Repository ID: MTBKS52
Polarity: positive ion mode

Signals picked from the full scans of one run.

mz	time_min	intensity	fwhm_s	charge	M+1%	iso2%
241.889	17.89	3.1e2	7	-	-	-
174.959	17.89	1.1e2	3	-	-	-
131.935	17.90	2.5e2	4	-	-	-
158.964	17.91	5.7e2	14	-	-	-
199.983	17.91	1.6e2	3	-	-	-
303.893	17.92	1.1e2	5	-	-	-
141.960	17.93	8.2e2	32	-	-	-
110.019	17.93	3.3e2	15	-	-	-
182.988	17.93	3.0e2	7	-	-	-
130.969	17.93	2.8e2	20	-	-	-
258.891	17.93	2.4e2	7	-	-	-
246.869	17.94	1.5e2	20	-	-	-
111.977	17.94	1.3e2	14	-	-	-
154.993	17.95	2.5e2	16	-	-	-
234.950	17.97	1.8e2	9	-	-	-
193.926	17.99	1.4e2	7	-	-	-
334.874	18.02	1.3e2	9	1	17	-
113.962	18.05	8.1e2	25	-	-	-
258.888	18.09	1.4e2	8	-	-	-
141.960	19.15	1.5e2	2	-	-	-
